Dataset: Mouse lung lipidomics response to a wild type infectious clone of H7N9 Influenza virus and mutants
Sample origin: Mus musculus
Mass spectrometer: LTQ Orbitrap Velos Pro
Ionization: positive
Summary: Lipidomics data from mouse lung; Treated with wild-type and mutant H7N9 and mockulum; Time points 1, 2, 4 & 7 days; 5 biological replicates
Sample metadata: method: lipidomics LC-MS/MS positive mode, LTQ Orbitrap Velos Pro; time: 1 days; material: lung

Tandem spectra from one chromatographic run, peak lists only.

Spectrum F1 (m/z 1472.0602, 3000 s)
strong (>30%): 782.675 766.874 740.766 732.661 704.696
medium (5-30%): 1472.080 1413.297 1400.471 1374.345 1273.288 873.759 806.624 783.884 765.733 755.682 754.760 748.756 739.782 738.639 736.796 720.735 706.858 696.534 690.889 626.121 622.344 599.697 571.418 496.285
weak (<5%): 966.638

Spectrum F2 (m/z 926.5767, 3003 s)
strong (>30%): 908.790 890.980 882.818 868.838 867.764 866.677 830.697 828.907 809.702 799.771 730.851 702.521 651.690 628.597 627.527 562.430 526.895 517.447 504.579 498.491 222.121
medium (5-30%): 902.297 850.359 822.892 780.989 753.687 731.854 694.652 624.843 566.584 552.585 537.338 476.211 416.438 313.362 302.016

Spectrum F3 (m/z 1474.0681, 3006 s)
strong (>30%): 742.653
medium (5-30%): 1456.206 1425.116 1415.176 1146.857 1066.632 847.689 784.528 767.626 755.966 754.692 746.804 741.846 740.532 737.737 734.701 733.892 730.549 695.421 683.720 559.521 536.411 517.672
weak (<5%): 571.624

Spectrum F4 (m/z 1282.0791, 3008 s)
strong (>30%): 1282.076 1265.267 1264.628 801.208 601.225
medium (5-30%): 1246.177 1225.794 1222.847 1169.814 1131.014 1079.315 1052.004 1026.501 1021.359 981.967 916.919 888.003 826.653 799.625 798.054 782.695 760.927 755.859 754.705 690.691 674.614 605.787 573.055 343.402
weak (<5%): 796.829 715.618 673.245

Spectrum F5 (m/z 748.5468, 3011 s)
strong (>30%): 730.592 388.245 184.023
medium (5-30%): 689.579 688.507 607.622 390.309 388.888 361.279
weak (<5%): 565.550 564.596 496.420 385.262 364.254 362.224 359.283

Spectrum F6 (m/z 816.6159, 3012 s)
strong (>30%): 758.611 675.575 631.613
medium (5-30%): 798.650 797.673 757.605 630.602 183.982
weak (<5%): 799.688 756.666 676.313 629.721 185.102

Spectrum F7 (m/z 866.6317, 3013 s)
strong (>30%): 808.717 681.654
medium (5-30%): 848.676 807.663 806.784 785.793 784.687 781.675 755.626 725.722 683.665 592.795 478.433 184.144
weak (<5%): 849.568 832.728 831.727 810.516 809.404 805.903 803.900 783.983 779.678 778.722 754.588 649.738 627.999 625.650 582.302 565.482 563.375 558.703 551.433 490.048 475.274 366.444

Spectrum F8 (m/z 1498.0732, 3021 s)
strong (>30%): 915.873 766.727 758.771 754.699 750.718 749.551 732.618 496.521
medium (5-30%): 1466.343 1439.046 1408.137 1299.976 1227.908 1144.535 1132.609 1118.513 968.034 949.811 856.848 808.521 804.765 796.532 785.202 782.628 778.763 772.747 755.737 747.721 746.753 740.718 739.573 716.512 598.427 596.667 557.651 545.364

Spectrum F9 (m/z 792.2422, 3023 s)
strong (>30%): 743.082 651.604 650.589 505.133
medium (5-30%): 773.658 757.213 649.569 607.605 606.583 521.249 504.178 503.076 447.244 431.132 430.121 429.097 373.150 372.206 371.122 357.156 355.118 283.122 282.072 281.004 184.005
weak (<5%): 774.605 733.733 652.429 520.271 519.203 446.162 445.191 356.134 267.022

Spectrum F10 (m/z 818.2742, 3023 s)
strong (>30%): 755.260 741.131 676.591 503.100 429.187 281.021
medium (5-30%): 800.742 759.683 677.631 675.626 633.659 632.687 562.313 519.149 445.149 371.043 355.093 340.999 266.970 184.008
weak (<5%): 806.665 799.890 758.723 754.131 747.682 741.764 725.338 634.443 607.785 504.024 476.471 415.057 297.054 265.118 249.041 185.094

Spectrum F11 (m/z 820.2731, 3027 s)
strong (>30%): 761.583 757.255 743.345 505.111 504.173 503.194 431.177 281.068 184.064
medium (5-30%): 802.629 801.786 762.603 760.710 742.504 678.654 635.671 634.701 521.188 520.347 519.267 518.375 447.232 446.118 445.213 430.227 429.133 373.141 372.177 371.151 357.065 356.190 355.167 343.090 283.085 282.094 267.087

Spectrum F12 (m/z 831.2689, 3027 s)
strong (>30%): 648.501 647.497 184.072 146.981
medium (5-30%): 772.492 771.489 626.520 625.515 339.288
weak (<5%): 489.235

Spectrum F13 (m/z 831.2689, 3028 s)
strong (>30%): 772.530 771.529
medium (5-30%): 648.568 647.560

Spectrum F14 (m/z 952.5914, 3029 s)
strong (>30%): 934.876 923.631 920.301 918.698 893.697 871.892 835.829 831.642 811.623 792.497 758.795 709.821 702.581 701.732 696.307 692.555 676.537 628.644 609.531 604.122 593.610 526.493 504.433 498.284 489.774 350.276 227.215
medium (5-30%): 891.053 837.902 822.646 633.392 621.643 583.611 533.748 479.500 325.340

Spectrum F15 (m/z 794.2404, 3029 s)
strong (>30%): 759.114 745.149 653.563 652.575 507.151 506.133 505.103
medium (5-30%): 776.649 775.592 744.297 735.599 729.029 651.609 650.580 523.152 521.204 504.255 503.178 449.129 448.257 447.123 433.156 432.222 431.109 430.161 429.232 375.139 374.056 373.184 372.212 359.091 357.114 356.060 283.065 281.002 184.008

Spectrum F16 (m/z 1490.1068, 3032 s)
strong (>30%): 758.634 732.626
medium (5-30%): 1431.253 941.741 915.678 772.627 746.646

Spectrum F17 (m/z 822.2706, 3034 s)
strong (>30%): 804.657 763.557 762.619 759.308 745.170 507.145 506.204 505.088 431.125 184.099
medium (5-30%): 803.624 761.577 699.705 680.517 637.729 605.738 523.014 521.205 520.321 504.145 478.586 449.220 447.140 433.209 432.213 430.251 429.183 375.119 374.092 373.172 372.137 371.090 357.149 283.115 282.094 281.067

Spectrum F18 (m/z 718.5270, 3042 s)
strong (>30%): 577.579
medium (5-30%): 578.267 576.678 575.622 549.591 184.050
weak (<5%): 700.698

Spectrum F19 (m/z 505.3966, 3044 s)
strong (>30%): 488.407 487.444 460.334 282.993
medium (5-30%): 489.272 477.490 463.453 459.384 445.438 442.371 428.170 417.182 363.275 351.341 343.074 281.081 277.272 184.065
weak (<5%): 496.862 486.530 448.482 434.363 400.314 378.333 373.351 355.093 314.353 302.088 299.308 282.037 221.074 219.178 207.190 179.126 155.128 123.137

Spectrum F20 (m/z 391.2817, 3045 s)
strong (>30%): 279.136 148.988
medium (5-30%): 373.313 261.123 166.991 113.072

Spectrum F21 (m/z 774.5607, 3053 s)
strong (>30%): 756.632 414.297 184.014
medium (5-30%): 716.605 715.578 714.566 633.595 388.295 387.431 361.309
weak (<5%): 757.546 650.626 591.675 589.659 518.427 496.476 478.437 390.353 385.307 184.882

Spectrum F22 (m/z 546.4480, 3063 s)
strong (>30%): 529.531 528.469 447.469
medium (5-30%): 501.382 488.433 483.443 446.322 123.144
weak (<5%): 537.275 535.571 511.518 505.316 504.664 495.783 493.495 489.165 487.391 486.511 467.343 465.343 449.291 448.500 441.375 429.352 423.443 403.294 311.365 295.367 289.310 279.265 276.235 249.206

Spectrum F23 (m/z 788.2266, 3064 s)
strong (>30%): 647.497 184.072
medium (5-30%): 625.516 186.077 185.076 164.007 120.966
weak (<5%): 745.474 603.530 339.288 124.999

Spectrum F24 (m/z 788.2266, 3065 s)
strong (>30%): 745.602 647.600 603.627
medium (5-30%): 744.622 665.585 445.176 371.128 355.109 185.028 184.025
weak (<5%): 770.646 729.559 728.564 646.576 625.546 429.132 186.081

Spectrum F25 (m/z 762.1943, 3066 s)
strong (>30%): 185.043 184.043
medium (5-30%): 719.522 621.562 447.157 446.126 445.264 431.145 373.142 372.139 371.114 357.115 356.122 355.097 186.068
weak (<5%): 743.850 577.652 430.147 429.106 343.066 269.062 267.087 187.038

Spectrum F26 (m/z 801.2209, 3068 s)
strong (>30%): 783.783 782.767 742.745 741.633 659.743 183.984
medium (5-30%): 757.595 743.700 727.645 660.659 635.422 633.651 630.604 629.679 617.620 616.050 575.444 521.514 520.467 502.395 417.247 415.375 414.357 387.283 195.025 184.838
weak (<5%): 758.557 756.666 740.662 713.300 678.638 658.995 601.507 478.376 462.274 226.166

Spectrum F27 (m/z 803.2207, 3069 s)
strong (>30%): 785.653 784.694 745.650 744.601 743.562 184.055
medium (5-30%): 770.684 767.652 760.594 759.628 758.775 742.829 739.695 715.268 677.661 675.456 674.445 662.438 661.554 654.244 634.680 631.971 620.626 619.592 618.760 617.668 504.616 503.416 502.512 478.449 185.034
weak (<5%): 771.664 563.306 548.454 507.387 413.329

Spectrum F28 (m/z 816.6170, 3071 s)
strong (>30%): 758.702 675.712 631.692
medium (5-30%): 798.782 184.043
weak (<5%): 799.711 797.907 773.699 759.711 757.627 756.643 630.697 629.707 184.972

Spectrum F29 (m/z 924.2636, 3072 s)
strong (>30%): 889.203 429.069
medium (5-30%): 906.695 905.730 780.814 504.511 503.278 444.960 371.137 355.026
weak (<5%): 892.622 873.188 864.769 863.730 861.222 839.738 825.814 805.517 760.612 713.562 705.557 666.513 663.825 644.424 641.995 640.404 627.416 611.678 604.732 575.568 534.387 519.092 463.248 341.037 300.181 295.177

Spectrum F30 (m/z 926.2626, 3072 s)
strong (>30%): 891.373 780.678
medium (5-30%): 907.931 890.666 879.998 756.839 722.616 653.129 652.091 445.176 431.196 429.091 371.213 355.100 283.051
weak (<5%): 909.015 867.619 865.279 807.793 806.862 726.938 666.600 665.489 635.762 526.339 520.922 519.253 505.166 430.191 381.281 373.206 357.163 356.209 320.176 299.196 284.278

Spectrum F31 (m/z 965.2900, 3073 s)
strong (>30%): 948.097 947.471 906.720 905.018 878.626 781.917 777.639 755.588 705.777 680.281 677.457 626.624 518.479 475.473
medium (5-30%): 931.671 890.612 820.639 807.734 803.465 788.793 782.900 771.378 759.630 743.823 619.717 617.532 603.703 576.531 537.270 527.271 478.448 462.465 416.318 382.195 372.347 358.262

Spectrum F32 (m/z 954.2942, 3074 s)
strong (>30%): 891.377 890.734 431.123 430.149 429.115 357.187 356.121 355.194
medium (5-30%): 937.120 880.959 781.649 668.280 653.325 631.852 611.934 593.355 578.922 577.936 521.333 503.211 463.266 447.007 446.236 373.328 372.237 371.285 343.116 341.165 327.032 297.246 283.136 282.163 281.014 265.079 227.054 207.084

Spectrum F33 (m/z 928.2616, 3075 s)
strong (>30%): 893.262 431.188
medium (5-30%): 910.969 891.405 868.618 811.755 782.922 781.887 743.703 655.251 642.690 604.903 507.245 503.958 502.542 447.228 445.052 433.378 432.229 430.262 429.317 415.217 359.013 357.152 356.201 355.119 340.983 278.150
weak (<5%): 746.654 654.218 612.381 587.400 493.958 358.341 281.195 269.098

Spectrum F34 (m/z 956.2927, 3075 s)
strong (>30%): 892.808 671.158 506.211 447.163 432.198 431.160 430.142 429.153 357.093 355.209 283.071 281.120 264.218
medium (5-30%): 938.865 897.965 893.500 810.952 758.754 708.532 686.830 653.467 630.827 521.357 505.185 446.221 445.168 374.147 373.225 361.172 359.143 358.399 356.108 342.999 325.032 282.079 270.907

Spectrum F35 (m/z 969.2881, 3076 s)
strong (>30%): 938.022 909.557 873.826 845.853 807.635 786.596 769.034 738.719 718.722 716.624 360.034 359.009 355.178 337.273
medium (5-30%): 838.810 817.653 731.450 702.958 386.102

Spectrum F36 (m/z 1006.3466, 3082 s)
strong (>30%): 988.874 988.011 972.874 969.912 947.935 946.921 925.012 728.395 633.744 387.659
medium (5-30%): 990.298 959.789 912.913 905.073 902.615 889.457 880.614 852.927 822.770 813.274 812.614 807.731 800.766 750.497 735.699 726.019 704.615 609.356 591.680 510.454 467.383 446.681 359.384 352.286 318.338 311.291

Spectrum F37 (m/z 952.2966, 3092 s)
strong (>30%): 429.120 355.101
medium (5-30%): 889.344 888.272 503.226 445.179 371.216 341.078 280.997 267.058
weak (<5%): 806.834 651.117 577.059 430.111 415.104 359.040 295.094 265.137 221.090

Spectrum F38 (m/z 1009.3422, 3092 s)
strong (>30%): 991.923 990.990 950.893 442.371
medium (5-30%): 979.849 973.311 963.211 949.530 922.322 896.731 887.670 886.275 881.736 855.881 838.648 836.872 836.068 817.667 804.897 803.918 796.574 793.673 727.817 681.640 674.560 672.646 661.645 635.865 601.502 586.743 573.451 451.207 443.136 421.460 414.188 375.031

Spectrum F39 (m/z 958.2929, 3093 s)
strong (>30%): 940.865 912.629 898.790 895.451 894.723 754.882 505.136 449.414 433.194 432.152 431.137 375.199 374.175 359.064 357.114 345.129 343.050 283.170 269.061
medium (5-30%): 939.679 922.609 878.849 780.845 702.490 689.751 632.604 581.335 526.547 523.219 446.222 373.247 360.007 358.088 355.189 353.113 248.994

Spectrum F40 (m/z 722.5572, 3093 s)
strong (>30%): 184.072
medium (5-30%): 186.077 185.076
weak (<5%): 124.999
